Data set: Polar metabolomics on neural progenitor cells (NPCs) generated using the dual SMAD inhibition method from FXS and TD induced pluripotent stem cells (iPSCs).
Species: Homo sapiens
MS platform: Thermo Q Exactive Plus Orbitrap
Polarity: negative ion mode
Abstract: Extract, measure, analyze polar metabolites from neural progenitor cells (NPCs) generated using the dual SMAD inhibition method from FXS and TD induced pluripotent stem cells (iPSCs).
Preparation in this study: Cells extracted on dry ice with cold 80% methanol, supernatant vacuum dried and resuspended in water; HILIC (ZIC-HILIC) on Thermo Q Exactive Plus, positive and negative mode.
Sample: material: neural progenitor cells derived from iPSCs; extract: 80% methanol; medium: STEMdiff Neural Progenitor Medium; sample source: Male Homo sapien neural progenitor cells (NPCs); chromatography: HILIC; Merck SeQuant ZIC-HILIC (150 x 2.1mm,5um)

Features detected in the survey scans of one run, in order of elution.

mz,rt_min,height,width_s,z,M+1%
165.041,6.40,4.2e5,34,-,-
119.035,6.40,4.0e5,24,-,-
217.073,6.40,3.9e5,46,-,-
223.073,6.40,3.9e5,10,-,-
72.992,6.40,3.7e5,23,-,-
207.088,6.40,3.6e5,33,-,-
180.040,6.40,3.6e5,23,-,-
178.072,6.40,3.5e5,36,-,-
220.083,6.40,3.5e5,4,-,-
230.068,6.40,3.5e5,10,-,-
213.078,6.40,3.4e5,54,-,-
172.070,6.40,3.4e5,60,-,-
106.036,6.40,3.3e5,31,-,-
215.093,6.40,3.3e5,50,-,-
106.043,6.40,3.1e5,17,-,-
164.065,6.40,3.1e5,56,-,-
187.081,6.40,3.0e5,37,-,-
192.077,6.40,2.9e5,60,-,-
197.057,6.40,2.8e5,14,-,-
85.039,6.40,2.8e5,30,-,-
141.066,6.40,2.8e5,78,-,-
160.070,6.40,2.7e5,57,-,-
194.056,6.40,2.7e5,21,-,-
96.044,6.40,2.7e5,43,-,-
137.054,6.40,2.7e5,51,-,-
186.041,6.40,2.7e5,26,-,-
168.077,6.40,2.5e5,37,-,-
152.082,6.40,2.5e5,61,-,-
153.066,6.40,2.4e5,54,-,-
148.070,6.40,2.2e5,21,-,-
215.104,6.40,2.2e5,23,-,-
143.045,6.40,2.2e5,11,-,-
179.093,6.40,2.1e5,14,-,-
173.056,6.40,2.1e5,10,-,-
204.052,6.40,2.0e5,26,-,-
181.051,6.40,2.0e5,16,-,-
163.069,6.40,1.9e5,34,-,-
163.050,6.40,1.9e5,31,-,-
163.025,6.40,1.9e5,6,-,-
221.104,6.40,1.9e5,9,-,-
195.052,6.40,1.8e5,13,-,-
208.062,6.40,1.8e5,6,-,-
148.014,6.40,1.8e5,6,-,-
126.066,6.40,1.8e5,33,-,-
110.071,6.40,1.6e5,11,-,-
217.109,6.40,1.6e5,6,-,-
160.087,6.40,1.6e5,9,-,-
174.086,6.40,1.5e5,6,-,-
261.110,6.40,1.5e5,6,-,-
198.041,6.40,1.5e5,10,-,-
252.089,6.40,1.4e5,26,-,-
262.094,6.40,1.3e5,7,-,-
254.116,6.40,1.3e5,10,-,-
161.054,6.40,1.2e5,6,-,-
142.040,6.42,5.4e5,47,-,-
216.052,6.42,2.4e5,33,-,-
192.041,6.42,1.9e5,26,-,-
189.089,6.42,1.9e5,47,-,-
96.019,6.42,1.5e5,6,-,-
143.081,6.42,1.2e5,10,-,-
255.132,6.45,1.3e5,9,-,-
100.984,6.47,4.7e5,90,-,-
360.087,6.47,2.3e5,20,-,-
135.970,6.47,1.4e5,51,-,-
164.057,6.49,4.0e5,13,-,-
139.014,6.49,3.7e5,6,-,-
144.019,6.49,3.7e5,27,-,-
206.068,6.49,2.8e5,48,-,-
187.098,6.49,2.8e5,36,-,-
141.020,6.49,2.7e5,20,-,-
139.061,6.49,2.5e5,53,-,-
107.060,6.49,2.4e5,40,-,-
234.099,6.49,2.4e5,6,-,-
199.081,6.49,2.0e5,24,-,-
223.083,6.49,1.5e5,4,-,-
224.057,6.49,1.5e5,18,-,-
130.050,6.49,1.4e5,11,-,-
182.963,6.49,1.4e5,16,-,-
160.087,6.49,1.3e5,9,-,-
282.084,6.52,7.6e5,14,1,10
140.985,6.52,2.4e5,64,-,-
376.118,6.52,1.8e5,17,-,-
174.030,6.52,1.7e5,11,-,-
129.045,6.52,1.3e5,7,-,-
142.050,6.52,1.2e5,9,-,-
171.138,6.54,2.6e5,105,-,-
304.067,6.54,1.6e5,13,-,-
103.039,6.54,1.4e5,11,-,-
91.039,6.56,1.9e5,20,-,-
157.086,6.56,1.6e5,11,-,-
185.111,6.56,1.4e5,18,-,-
83.012,6.56,1.4e5,7,-,-
249.089,6.59,2.4e5,7,-,-
195.067,6.59,2.0e5,16,-,-
317.099,6.61,5.3e5,10,1,15
251.101,6.61,4.1e5,9,-,-
260.013,6.61,1.4e5,10,-,-
288.021,6.63,2.0e5,11,-,-
134.972,6.63,1.7e5,11,-,-
78.958,6.63,1.6e5,7,-,-
110.071,6.63,1.3e5,6,-,-
220.101,6.63,1.3e5,30,-,-
106.043,6.66,2.1e5,13,-,-
102.055,6.66,2.0e5,101,-,-
156.040,6.66,1.7e5,7,-,-
169.097,6.68,2.6e5,78,-,-
172.046,6.68,2.1e5,18,-,-
317.112,6.68,2.0e5,13,-,-
212.074,6.68,1.8e5,47,-,-
105.018,6.68,1.4e5,8,-,-
130.050,6.68,1.4e5,8,-,-
297.153,6.68,1.3e5,73,-,-
279.164,6.69,2.0e5,68,1,12
117.019,6.71,8.1e5,8,-,-
119.035,6.71,2.8e5,18,-,-
84.019,6.71,2.7e5,14,-,-
100.998,6.71,2.5e5,4,-,-
121.003,6.71,2.3e5,9,-,-
72.008,6.71,2.2e5,101,-,-
167.045,6.71,2.1e5,11,-,-
239.068,6.71,2.1e5,3,-,-
92.013,6.71,1.9e5,9,-,-
154.025,6.71,1.7e5,6,-,-
132.029,6.71,1.7e5,11,-,-
166.025,6.71,1.6e5,9,-,-
227.093,6.71,1.5e5,16,-,-
101.034,6.71,1.5e5,16,-,-
148.070,6.71,1.4e5,23,-,-
235.083,6.71,1.4e5,6,-,-
176.093,6.71,1.4e5,17,-,-
93.027,6.71,1.4e5,6,-,-
103.029,6.71,1.3e5,14,-,-
254.079,6.71,1.2e5,4,-,-
265.148,6.73,4.5e5,71,1,11
187.108,6.73,1.9e5,11,-,-
308.013,6.73,1.7e5,17,-,-
367.118,6.73,1.6e5,31,1,36
239.140,6.73,1.4e5,92,-,-
440.147,6.73,1.2e5,14,1,20
151.060,6.75,5.7e5,16,-,-
242.041,6.75,4.4e5,14,1,8
198.954,6.75,2.3e5,90,-,-
171.102,6.75,1.9e5,54,-,-
218.022,6.75,1.5e5,13,-,-
383.123,6.76,1.1e6,10,1,21
354.032,6.76,9.0e5,12,1,14
405.105,6.76,2.6e5,11,1,18
325.184,6.78,4.2e5,83,-,-
391.155,6.78,1.8e5,13,-,-
195.051,6.78,1.4e5,11,-,-
117.020,6.80,4.3e5,6,-,-
215.057,6.85,1.7e5,9,-,-
170.071,6.85,1.3e5,7,-,-
186.066,6.85,1.3e5,19,-,-
209.067,6.85,1.2e5,16,-,-
216.052,6.85,1.2e5,6,-,-
117.019,6.87,6.6e5,6,-,-
311.169,6.87,3.2e5,75,-,-
92.013,6.87,1.7e5,9,-,-
204.052,6.87,1.6e5,9,-,-
101.034,6.87,1.6e5,13,-,-
156.040,6.87,1.5e5,10,-,-
164.071,6.87,1.5e5,20,-,-
83.032,6.87,1.5e5,27,-,-
186.041,6.87,1.5e5,9,-,-
80.010,6.87,1.4e5,24,-,-
238.127,6.87,1.3e5,7,-,-
110.071,6.87,1.2e5,13,-,-
170.996,6.89,1.1e6,17,-,-
94.003,6.89,9.7e5,10,-,-
76.003,6.89,4.3e5,21,-,-
76.987,6.89,3.5e5,7,-,-
109.003,6.89,2.7e5,7,-,-
254.015,6.89,2.4e5,37,-,-
106.043,6.89,2.4e5,26,-,-
72.992,6.89,2.2e5,18,-,-
129.029,6.89,2.1e5,9,-,-
122.966,6.89,2.0e5,28,-,-
73.015,6.89,1.6e5,21,-,-
195.067,6.89,1.4e5,11,-,-
112.003,6.89,1.4e5,11,-,-
102.018,6.89,1.4e5,11,-,-
93.027,6.89,1.3e5,6,-,-
154.946,6.92,7.3e5,65,-,-
90.970,6.92,3.0e5,71,-,-
174.954,6.92,2.1e5,47,-,-
91.039,6.92,1.9e5,26,-,-
228.932,6.92,1.8e5,14,-,-
360.087,6.95,1.2e5,10,1,17
95.979,6.97,4.6e5,161,-,-
173.957,6.97,2.9e5,68,-,-
157.086,6.97,1.7e5,24,-,-
140.964,6.97,1.5e5,26,-,-
194.939,6.97,1.4e5,21,-,-
180.957,6.97,1.3e5,16,-,-
91.021,6.99,2.5e5,61,-,-
124.047,6.99,1.8e5,44,-,-
348.087,6.99,3.1e5,10,1,21
164.057,7.01,1.3e5,10,-,-
222.098,7.04,1.4e5,13,-,-
